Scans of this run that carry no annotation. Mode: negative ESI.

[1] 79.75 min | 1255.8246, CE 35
strong (>30%): 476.3057
medium (5-30%): 759.9543 926.4036 1186.4380 1212.3027

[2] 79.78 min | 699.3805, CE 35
strong (>30%): 653.1689
medium (5-30%): 397.2139
weak (<5%): 415.2838

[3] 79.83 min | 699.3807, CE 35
strong (>30%): 653.0962
medium (5-30%): 397.2086
weak (<5%): 415.2430 560.0052 635.3325

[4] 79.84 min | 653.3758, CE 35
strong (>30%): 397.2534 415.1448
medium (5-30%): 235.0733 305.2807
weak (<5%): 287.1657 323.2339 355.2698 608.9951 609.8189

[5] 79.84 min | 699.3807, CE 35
strong (>30%): 654.1304
medium (5-30%): 593.6134 654.7616
weak (<5%): 283.0776 293.3300 343.1236 367.2254 383.9680 397.1045 398.3295 423.3839 476.3601 538.0468 632.2956 638.8958 648.6108 655.9366 681.1287 682.4405 683.9092 692.0065 696.6260

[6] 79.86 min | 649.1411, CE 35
strong (>30%): 605.2625
weak (<5%): 185.0608 275.2756 341.0984 371.4293 399.3629 404.0621 462.1325 463.3974 467.4346 515.2197 519.2244 563.2364 589.2166 594.6379 602.9413 611.5228 613.2661 614.6006 626.7884 630.2489 631.4450

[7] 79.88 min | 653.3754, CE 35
strong (>30%): 397.1718 415.2433
weak (<5%): 235.0524 287.0764 305.1244 323.1403 398.2458 506.8548 539.4203 566.1579 604.4271 609.7352 634.2301 635.1363

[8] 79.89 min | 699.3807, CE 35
strong (>30%): 653.9011 654.5096
medium (5-30%): 447.4670 504.4262
weak (<5%): 268.9659 280.3010 308.3686 369.7786 381.1822 397.2731 404.3517 423.1671 450.5228 473.5271 480.2379 502.3321 519.3516 581.4778 609.0015 616.8177 640.7953 682.3237

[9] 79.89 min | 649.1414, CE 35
strong (>30%): 605.2131
medium (5-30%): 603.2200 631.4650
weak (<5%): 200.1299 200.9371 243.0976 366.3522 398.8851 412.3559 445.9196 524.0209 531.1536 549.7828 563.7343 571.1683 575.4540 584.4448 587.7501 589.3342 591.1598 594.9485 630.2966

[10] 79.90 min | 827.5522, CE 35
strong (>30%): 767.5175
medium (5-30%): 763.1213 766.4867 782.5635 791.6290
weak (<5%): 283.2780 450.9312 469.3135 525.2678 527.5746 565.2916 659.3799 707.3829 742.9710 765.2651 781.2413 783.4136 793.5485 809.4658

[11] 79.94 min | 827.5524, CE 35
strong (>30%): 767.5192
medium (5-30%): 279.2481 763.0737 765.4778 766.5596 781.3835
weak (<5%): 233.2101 280.1007 485.4105 505.3293 563.2819 635.0210 741.1055 743.0184 782.5432 807.5176

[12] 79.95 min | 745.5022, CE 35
strong (>30%): 255.2667 256.3153 279.2444 280.3193 508.3928 682.0833
medium (5-30%): 260.1835 415.1543 416.4578 465.2089 489.4591 507.3447 509.5392 510.3565 521.2773 660.8478 686.3015 700.4313 702.4576 714.4852 728.1149
weak (<5%): 472.2874

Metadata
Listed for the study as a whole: Petroselinum crispum, blank sample
Acquired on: LTQ-FT (Thermo Fisher Scientific)
This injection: tissue: shoot; treatment: greenhouse grown, 34S labeled; organism: Petroselinum crispum
Project: LC-MS analysis of parsley
Accession: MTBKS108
